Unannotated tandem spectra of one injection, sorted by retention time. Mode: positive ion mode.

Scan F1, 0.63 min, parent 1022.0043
998.050:276 946.019:215 945.046:276 944.973:164 943.989:999 871.107:250 825.588:301 744.044:207 724.720:250 722.675:164 714.741:181 654.804:224 327.868:43

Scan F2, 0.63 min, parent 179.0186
168.993:254 133.932:254 103.003:315 102.008:421 101.004:999 100.953:464 96.933:359

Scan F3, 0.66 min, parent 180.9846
178.920:102 141.961:367 134.920:357 101.004:336 97.970:999 95.977:336

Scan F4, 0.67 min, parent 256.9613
244.036:294 227.064:315 224.886:263 203.941:410 180.920:179 177.913:337 161.946:315 148.977:589 134.956:999 105.066:326 101.952:547

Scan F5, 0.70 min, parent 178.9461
167.030:390 158.036:178 135.105:423 119.976:364 112.005:390 101.005:999 98.002:203

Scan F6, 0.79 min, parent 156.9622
124.975:489 116.004:999

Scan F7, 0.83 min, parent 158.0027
151.968:824 130.063:596 126.012:946 108.994:999 97.959:894

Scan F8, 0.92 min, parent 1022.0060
973.563:229 944.996:395 944.032:375 944.004:999 943.990:677 942.950:229 913.723:52 857.878:510 810.709:250 776.598:208 770.625:250 763.685:458 752.845:291 726.668:427 632.388:416 614.647:375 561.797:52 553.813:260 537.763:260 515.856:333 444.809:510 217.272:52 101.005:489

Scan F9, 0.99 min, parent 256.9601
236.939:485 236.894:380 214.060:371 198.921:209 197.976:447 196.950:361 184.985:380 182.906:361 178.947:295 168.926:333 150.949:285 140.901:219 134.957:999 132.937:380 127.001:342 112.987:200 102.913:447 101.950:361

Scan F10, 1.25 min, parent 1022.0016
951.052:111 945.958:131 944.994:343 944.105:232 943.977:999 851.633:363 818.661:383 697.931:282 683.677:323 591.722:242 582.732:182 581.023:182 570.403:131 558.779:454 526.290:565 503.807:202 496.773:303 414.860:414 107.967:414

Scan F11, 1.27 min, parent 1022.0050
946.001:205 944.003:999 939.920:129 925.369:111 921.988:193 848.662:175 784.092:234 759.603:181 747.031:29 598.802:275 560.818:199 325.808:29

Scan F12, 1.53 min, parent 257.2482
216.937:458 197.968:192 158.928:110 152.971:330 134.959:321 101.950:999

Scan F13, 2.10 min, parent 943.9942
944.004:999 943.988:291 829.941:194 784.979:330 769.327:437 642.730:262 599.675:175 595.214:388 538.746:514 474.790:271 441.871:359

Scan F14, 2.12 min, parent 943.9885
943.991:999 943.982:276 941.337:200 744.670:523 624.381:533 515.164:162 506.706:247 400.861:48 163.054:352

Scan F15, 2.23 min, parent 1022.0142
946.859:166 944.956:255 943.980:999 898.499:264 836.784:245 836.594:206 793.797:255 760.910:166 731.945:627 692.752:264 633.172:49 586.660:157 443.923:372 275.783:353 100.999:519

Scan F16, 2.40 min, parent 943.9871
943.988:273 906.626:239 901.473:999 887.461:43 745.654:239 744.480:213 699.811:188 664.774:239 641.812:273 595.909:154 524.081:43 513.999:290 508.617:102 156.949:128

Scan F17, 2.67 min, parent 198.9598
174.973:999 156.979:392 147.973:264 135.971:352 120.954:344

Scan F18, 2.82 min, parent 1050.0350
947.747:320 944.961:231 938.957:134 908.915:179 853.754:201 748.667:239 729.927:89 729.868:253 625.067:201 407.893:246 185.239:179 129.054:999

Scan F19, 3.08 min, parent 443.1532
441.315:404 358.878:230 358.155:262 328.891:301 313.204:278 301.910:230 301.087:238 269.037:309 269.013:166 254.035:285 253.040:999 252.050:254 252.028:317 251.021:238 181.174:230 172.099:484 166.026:309 158.006:111

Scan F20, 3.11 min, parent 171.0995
168.079:49 159.072:180 158.071:195 143.073:200 140.000:185 138.033:234 134.934:102 132.135:117 131.073:409 130.066:999 117.079:97 117.055:195 116.932:156 116.058:205 115.057:390 103.056:185

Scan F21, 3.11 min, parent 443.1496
324.237:140 322.883:114 291.992:203 284.954:140 281.921:107 271.038:103 269.037:195 263.085:111 262.995:114 255.977:88 255.036:306 254.041:277 253.036:999 252.034:136 251.020:457 243.045:155 236.003:111 190.111:85 189.105:129 176.078:122 174.084:92 162.099:203 161.080:214 160.080:195 159.063:122 157.973:159 153.984:166 97.980:170

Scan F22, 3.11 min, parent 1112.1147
1067.834:151 910.597:49 903.805:98 800.625:106 743.264:87 699.721:106 693.061:90 592.663:98 363.292:249 278.716:19 198.044:38 194.031:155 191.126:147 177.867:68 174.996:162 174.092:999 159.071:166 146.105:170

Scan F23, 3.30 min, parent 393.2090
393.209:999 305.879:170 280.956:87 244.838:119 220.922:218 219.914:123 199.992:127 194.905:123 159.820:40 135.001:166

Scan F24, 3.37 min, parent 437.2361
437.238:999 435.260:56 435.231:60 432.967:98 418.158:65 396.034:125 393.866:63 373.895:42 366.043:118 351.052:60 347.211:89 342.885:40 320.997:101 317.857:89 280.906:96 274.733:78 233.074:56 225.047:134 220.948:116 215.868:89 193.189:94 180.984:92 164.922:118

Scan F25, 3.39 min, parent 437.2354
437.235:999 434.920:139 409.708:65 384.865:156 382.818:213 377.162:148 373.245:130 310.677:195 301.893:217 300.946:161 288.094:117 282.042:217 274.901:221 251.876:148 249.051:169 248.094:113 241.094:169 224.859:126 207.911:178 194.966:178 194.036:126 189.010:135 170.022:148 147.030:169 140.920:239 131.094:161

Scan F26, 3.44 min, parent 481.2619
481.264:999 448.060:89 444.226:134 419.723:105 408.263:95 395.892:165 382.134:108 360.067:76 358.973:57 358.200:143 352.875:121 336.839:137 330.930:115 322.884:95 313.902:165 312.891:64 301.295:130 286.074:162 272.143:105 264.071:76 247.164:130 237.139:130 220.943:73 219.849:130 189.007:76 145.010:137 135.992:45 134.975:140

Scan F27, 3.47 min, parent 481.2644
481.264:999 479.724:203 479.236:145 456.014:112 436.258:108 433.079:141 421.870:137 408.114:95 396.839:145 393.097:158 371.329:166 368.890:141 336.021:145 317.949:129 317.176:108 303.968:211 220.026:178 218.056:153 204.988:174 203.061:174 197.051:153 178.100:21 163.823:174 160.079:129 133.983:178

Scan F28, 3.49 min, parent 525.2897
521.876:255 475.410:999 463.988:871 428.852:978 410.828:425 405.413:319 384.764:892 371.854:552 320.976:680 303.076:850 300.894:531 263.156:680 257.134:786 243.026:999 236.958:638 232.962:786 231.046:191 180.788:255 180.203:744 180.179:510 165.949:808 142.170:808 101.005:850

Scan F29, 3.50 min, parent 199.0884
184.064:999 174.969:461 156.982:373 156.066:900 155.060:428 146.059:351 140.946:340 139.951:527 138.949:461 120.954:351 116.930:428 96.994:351

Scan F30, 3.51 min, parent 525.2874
525.285:999 522.335:87 512.430:67 482.278:63 443.315:107 430.783:100 415.014:89 373.172:69 368.423:95 366.813:63 366.405:61 341.167:72 333.109:69 323.244:67 316.170:59 313.884:80 307.186:89 306.056:70 298.052:106 249.915:76 248.025:67 240.056:72 170.108:72 163.031:63 158.930:67 156.944:76 133.983:89 107.962:65

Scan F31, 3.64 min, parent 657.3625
657.368:999 654.653:122 647.705:68 647.042:63 573.026:221 565.149:194 532.712:167 516.552:23 508.801:167 486.352:221 477.900:81 438.793:90 407.431:253 350.889:72 342.146:217 279.095:158 273.942:118 256.905:154 250.987:199 249.926:167 200.046:203

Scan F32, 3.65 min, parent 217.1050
199.059:149 184.060:305 174.087:999 159.069:397 131.066:248 126.910:227 111.946:248 97.994:369

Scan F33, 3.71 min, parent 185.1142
183.097:366 177.106:544 161.900:326 150.038:49 146.084:376 119.960:514 111.957:485 101.952:999 97.054:406

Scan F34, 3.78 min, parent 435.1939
435.199:999 375.868:269 374.195:281 368.889:197 368.366:359 303.333:161 290.110:144 289.134:185 288.132:287 272.924:72 250.828:78 249.855:329 222.097:161 220.088:317 216.208:96 204.117:180 191.929:191 187.026:161 180.099:215 174.901:413 102.066:126

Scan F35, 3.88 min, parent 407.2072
396.866:341 323.903:299 323.230:393 322.794:316 318.215:367 315.120:324 234.901:299 226.944:333 218.088:418 217.097:418 216.882:265 203.123:350 190.107:333 190.084:999 189.099:743 187.091:512 181.107:316 178.125:367 176.067:470 174.093:359 174.050:256 162.034:230 160.074:376 159.058:282 148.114:435 143.996:376 132.985:273 101.956:359

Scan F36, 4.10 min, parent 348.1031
346.389:341 334.083:300 329.133:291 304.940:400 271.116:325 261.085:333 257.032:291 239.019:383 237.145:266 232.843:383 213.984:283 197.076:483 175.094:383 174.087:358 162.115:649 161.108:450 154.068:333 147.088:308 144.094:425 134.091:425 133.082:999 132.990:441 132.082:791 120.084:366 114.903:350 111.910:475 106.074:341 105.044:416

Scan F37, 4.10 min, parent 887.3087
833.322:101 743.113:117 715.706:98 709.378:111 645.711:114 607.401:101 593.700:114 548.874:114 466.147:139 461.069:85 451.250:101 445.163:373 444.157:999 356.079:101 340.172:92 276.084:92 233.071:291 229.081:95 200.212:85 196.063:234 195.064:591 195.014:152 193.131:120 191.153:164 191.118:854 191.043:126 167.064:117 166.054:152

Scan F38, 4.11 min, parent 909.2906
880.604:205 837.717:173 800.935:140 733.735:191 714.939:135 680.051:149 674.705:154 672.680:182 668.732:233 605.866:210 558.681:140 535.044:140 530.042:168 522.895:187 494.820:196 478.183:168 467.149:154 466.397:140 466.143:406 333.175:187 308.905:243 239.092:177 238.091:401 218.123:159 214.101:205 213.103:999 150.094:154 104.866:145

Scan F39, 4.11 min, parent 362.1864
345.141:355 329.021:461 316.871:451 314.093:365 297.102:298 244.138:423 203.935:317 203.109:394 201.102:999 190.095:365 188.108:384 187.977:471 186.077:375 184.076:577 180.102:471 174.089:682 171.072:538 169.045:346 165.050:288 162.907:413 161.075:307 160.082:480 159.064:288 154.066:903 146.064:336 145.092:432 145.063:557 131.069:394

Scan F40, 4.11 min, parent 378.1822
344.742:217 339.207:177 316.146:190 314.823:156 312.128:217 242.945:380 226.105:184 217.099:285 213.050:292 206.087:190 205.116:245 191.010:367 188.111:217 187.974:279 178.088:265 175.097:320 174.095:999 164.075:347 163.127:584 160.077:258 159.070:299 146.074:462 131.073:245 128.060:272 120.078:292 111.923:306 107.968:299 95.993:177

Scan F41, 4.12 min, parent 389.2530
389.252:355 387.227:264 334.939:251 334.069:270 265.876:239 265.088:227 254.950:306 216.129:306 214.096:441 199.082:276 195.075:159 190.103:239 189.102:245 189.048:221 180.984:251 175.088:306 174.090:999 160.074:257 159.099:233 159.071:239 158.084:239 152.083:257 149.017:264 147.089:190 143.077:306 140.052:202 117.070:257 95.086:331

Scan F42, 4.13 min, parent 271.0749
268.103:126 268.041:400 214.039:389 195.999:400 195.064:999 189.095:473 173.077:641 171.101:242 169.012:284 168.066:368 167.067:379 160.072:389 154.068:126 131.069:221 122.042:547 121.952:515

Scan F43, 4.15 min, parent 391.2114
389.257:356 383.953:181 362.140:216 301.129:191 251.895:341 230.091:186 218.135:191 216.112:236 213.897:266 194.914:171 188.075:186 185.071:201 175.091:186 174.092:999 172.078:206 169.048:216 166.134:226 166.046:196 163.118:191 159.074:301 135.832:206 132.069:286 131.077:251 127.839:196 120.082:191 119.947:176 116.032:256 115.012:171

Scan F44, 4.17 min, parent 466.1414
333.018:48 313.204:54 273.076:77 267.003:47 244.087:55 239.096:105 238.095:708 236.937:53 235.077:62 232.115:47 231.108:62 224.984:52 217.131:64 216.110:62 214.106:110 213.099:999 206.081:52 202.021:46 196.068:45 195.061:121 191.114:71 188.078:47 182.105:53 167.066:54 148.118:47 139.078:48 124.113:52 122.846:61

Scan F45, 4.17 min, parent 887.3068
506.075:21 488.128:16 467.142:18 447.155:14 446.213:16 446.156:17 445.162:144 444.159:542 391.957:15 280.032:22 234.072:27 233.074:98 213.100:19 211.056:15 197.071:19 196.070:86 195.065:999 193.125:19 192.121:74 191.119:581 189.991:14 169.081:17 152.048:24 148.079:21 144.024:15 103.935:15 97.878:15 94.983:17

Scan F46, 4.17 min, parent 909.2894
528.050:13 468.144:22 467.202:10 467.145:104 466.142:460 298.066:12 245.069:11 240.085:14 239.101:43 238.096:221 232.110:24 231.111:46 226.099:11 214.102:161 213.100:999 203.061:11 192.987:11 176.027:11

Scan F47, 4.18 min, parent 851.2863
547.732:22 501.108:16 500.111:16 469.149:20 469.112:16 468.137:23 467.143:102 466.140:326 387.165:16 342.046:16 308.145:17 240.100:31 239.100:24 238.096:251 231.109:35 215.103:17 214.104:116 213.099:999 207.039:18 199.101:16 194.014:20 185.107:16 184.133:21 181.847:19 179.056:17 129.037:19 126.028:20 114.971:21

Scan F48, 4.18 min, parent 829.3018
500.115:75 466.173:70 445.166:95 444.159:410 387.157:93 386.152:625 383.200:73 276.090:73 233.076:148 214.115:67 206.083:97 205.080:532 196.069:106 195.066:999 195.026:92 193.127:74 191.118:932 188.120:155 165.056:172 164.130:104 163.123:603 159.066:64 152.050:90 148.068:69 124.047:70 120.989:62 120.081:93 119.122:66

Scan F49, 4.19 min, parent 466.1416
439.130:69 379.147:75 337.895:64 335.157:80 306.053:66 244.872:62 239.095:204 238.093:522 226.102:60 225.028:78 217.086:68 214.106:194 213.100:999 213.047:66 205.081:338 197.078:60 195.065:71 191.123:98 188.124:82 182.080:144 173.106:66 165.058:80 163.124:164 154.055:78 149.897:82 148.090:133 137.060:66 118.067:82

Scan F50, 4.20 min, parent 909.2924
875.123:75 771.624:85 612.437:85 554.140:99 542.063:75 528.069:95 488.128:81 469.125:77 468.126:113 467.142:180 466.137:490 430.139:91 391.972:81 387.905:83 337.939:79 325.822:87 274.963:85 239.087:105 238.097:430 215.100:89 214.105:292 213.098:999 212.072:85 210.106:95 184.952:97 154.201:91 145.067:105 99.958:101

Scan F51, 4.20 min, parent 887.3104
772.039:90 536.954:101 533.000:101 507.094:96 490.119:101 488.123:113 445.165:338 444.162:641 400.139:147 296.041:158 283.095:101 279.034:181 278.074:133 278.034:186 238.100:92 233.116:110 233.075:202 216.111:103 214.100:113 213.097:285 197.066:193 196.062:122 195.124:103 195.066:999 192.120:108 191.117:491 152.049:96 133.987:106

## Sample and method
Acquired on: maXis
Sample: method: Bruker maXis qTOF, positive ESI, C18 reversed phase LC-MS/MS; material: natural product library compound MLS001141300; run type: standard
Project: NIH Natural Products Library
Repository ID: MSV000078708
